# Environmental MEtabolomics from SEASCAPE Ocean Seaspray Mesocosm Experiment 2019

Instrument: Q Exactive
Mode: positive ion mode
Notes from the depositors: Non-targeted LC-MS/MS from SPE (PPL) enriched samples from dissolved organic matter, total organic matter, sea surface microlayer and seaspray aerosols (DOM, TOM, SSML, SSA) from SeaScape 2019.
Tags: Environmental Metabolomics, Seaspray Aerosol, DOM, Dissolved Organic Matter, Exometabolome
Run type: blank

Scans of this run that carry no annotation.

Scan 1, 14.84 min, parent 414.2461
DOMINANT: 214.105 / 171.099
MAJOR: 223.130
TRACE: 153.088

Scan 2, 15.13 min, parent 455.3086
DOMINANT: 250.178
MAJOR: 228.120
MINOR: 185.115

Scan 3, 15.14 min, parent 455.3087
DOMINANT: 250.177
MAJOR: 228.120
MINOR: 185.115

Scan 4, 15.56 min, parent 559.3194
DOMINANT: 368.201 / 214.105
MAJOR: 368.239
MINOR: 194.115 / 354.188
TRACE: 149.023 / 171.099 / 228.120 / 238.103 / 153.087 / 189.053 / 193.048

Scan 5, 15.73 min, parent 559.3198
DOMINANT: 368.203 / 214.105
MINOR: 194.115 / 559.313 / 368.240
TRACE: 149.023 / 171.099 / 354.222 / 238.104 / 189.054 / 153.088 / 228.121

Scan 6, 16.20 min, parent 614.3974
DOMINANT: 423.282
MAJOR: 249.193 / 214.104
MINOR: 614.396
TRACE: 171.099

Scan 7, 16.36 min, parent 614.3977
DOMINANT: 423.282
MAJOR: 249.193 / 214.105
MINOR: 614.398
TRACE: 171.097 / 149.023 / 379.294 / 307.199

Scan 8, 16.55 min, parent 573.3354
DOMINANT: 382.219
MAJOR: 214.105
MINOR: 208.130 / 573.334
TRACE: 383.223 / 171.099 / 382.257 / 252.121 / 153.088

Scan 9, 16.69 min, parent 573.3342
DOMINANT: 382.220 / 214.105
MINOR: 208.131 / 383.223 / 573.334
TRACE: 215.108 / 171.099 / 252.120 / 125.000 / 153.089 / 169.026

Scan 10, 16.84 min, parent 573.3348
DOMINANT: 382.219 / 214.105
MINOR: 208.131 / 573.334
TRACE: 171.099 / 125.000 / 252.120 / 383.222 / 169.026 / 153.089

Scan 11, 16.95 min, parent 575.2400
DOMINANT: 459.161 / 383.222 / 575.245 / 214.105
MAJOR: 382.219 / 215.108 / 321.169
MINOR: 489.172 / 373.089 / 361.162 / 460.165 / 208.130 / 384.225 / 391.173

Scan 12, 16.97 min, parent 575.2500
DOMINANT: 459.162
MAJOR: 575.245 / 321.169 / 383.222 / 214.105 / 361.162
MINOR: 460.165 / 253.106 / 382.219 / 215.108 / 373.089 / 489.172 / 149.023 / 255.084

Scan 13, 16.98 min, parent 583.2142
DOMINANT: 583.213
MAJOR: 467.131
MINOR: 279.123 / 193.049
TRACE: 149.023 / 214.104 / 392.239 / 259.168 / 373.160 / 351.179 / 305.101 / 395.963 / 73.064 / 198.010

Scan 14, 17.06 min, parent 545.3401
DOMINANT: 240.120
MAJOR: 214.105
MINOR: 545.340 / 354.225
TRACE: 171.099 / 336.214 / 153.088

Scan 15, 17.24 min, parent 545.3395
DOMINANT: 240.120 / 214.104
MINOR: 354.224 / 545.339
TRACE: 171.099 / 336.213

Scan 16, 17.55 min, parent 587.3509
DOMINANT: 396.235
MAJOR: 214.105
MINOR: 222.147 / 587.349
TRACE: 396.272 / 149.023 / 171.099 / 189.055 / 397.239 / 266.136 / 153.089

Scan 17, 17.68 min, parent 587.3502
DOMINANT: 396.235 / 214.105
MINOR: 222.146 / 397.238 / 587.350
TRACE: 215.108 / 171.099 / 266.136 / 149.023 / 153.088 / 223.150

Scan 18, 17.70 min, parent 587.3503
DOMINANT: 396.235 / 214.105
MINOR: 222.146 / 397.238 / 587.350
TRACE: 171.099 / 215.108 / 266.136 / 396.269 / 223.150 / 153.088 / 149.023

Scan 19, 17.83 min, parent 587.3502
DOMINANT: 396.235 / 214.105
MAJOR: 222.146
MINOR: 397.238 / 587.350
TRACE: 171.099 / 215.108 / 266.136 / 223.150 / 153.088

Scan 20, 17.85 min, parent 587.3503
DOMINANT: 396.235 / 214.105
MINOR: 222.146 / 397.238 / 587.349
TRACE: 215.108 / 171.099 / 266.136 / 223.150 / 153.089 / 280.152

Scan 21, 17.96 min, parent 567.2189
DOMINANT: 567.215
MINOR: 481.144
TRACE: 509.175 / 364.686 / 253.106 / 396.233 / 254.938 / 484.530 / 293.138 / 77.890 / 231.915 / 296.174 / 208.039 / 401.242

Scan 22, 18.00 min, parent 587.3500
DOMINANT: 382.219 / 396.235
MAJOR: 228.120 / 214.105
MINOR: 587.349 / 208.130 / 383.223 / 397.238
TRACE: 185.114 / 229.124 / 252.120 / 149.023 / 171.099 / 395.258

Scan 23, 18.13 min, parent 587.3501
DOMINANT: 382.219 / 396.235 / 228.120
MINOR: 214.105 / 208.130 / 587.350 / 383.222 / 397.238
TRACE: 229.124 / 185.114 / 252.121 / 395.259 / 171.099 / 153.088

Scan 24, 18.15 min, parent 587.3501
DOMINANT: 382.219 / 396.234 / 228.120
MINOR: 214.105 / 587.349 / 208.130
TRACE: 185.115 / 252.120 / 171.099 / 395.260 / 149.023 / 153.089

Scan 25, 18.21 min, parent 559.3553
DOMINANT: 240.120
MAJOR: 254.136 / 228.120 / 559.355
MINOR: 214.105
TRACE: 354.224 / 368.240 / 310.197 / 185.114 / 336.213 / 171.099 / 153.087

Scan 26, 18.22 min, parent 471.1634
DOMINANT: 149.023
MAJOR: 341.065 / 193.049
MINOR: 471.163 / 217.086
TRACE: 261.112 / 199.075 / 385.091 / 69.070 / 359.076 / 373.090 / 189.053 / 212.952 / 214.104

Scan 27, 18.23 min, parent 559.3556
DOMINANT: 240.120 / 228.120
MAJOR: 254.136 / 559.356
MINOR: 214.105
TRACE: 354.224 / 368.240 / 310.199 / 336.214 / 171.099 / 353.241 / 185.114 / 149.022

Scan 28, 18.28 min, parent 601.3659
DOMINANT: 410.250 / 214.105
MINOR: 236.162 / 601.363
TRACE: 410.286 / 171.099 / 153.089

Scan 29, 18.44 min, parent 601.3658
DOMINANT: 214.105 / 410.251
MAJOR: 236.162
MINOR: 411.254 / 601.365
TRACE: 171.099 / 215.108 / 237.165 / 280.151 / 153.089 / 228.121

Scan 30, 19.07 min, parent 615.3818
DOMINANT: 424.266 / 410.251
MAJOR: 228.120 / 214.105
MINOR: 236.162 / 615.381 / 425.269 / 250.177
TRACE: 411.253 / 171.099 / 185.115 / 364.246 / 229.125 / 103.039
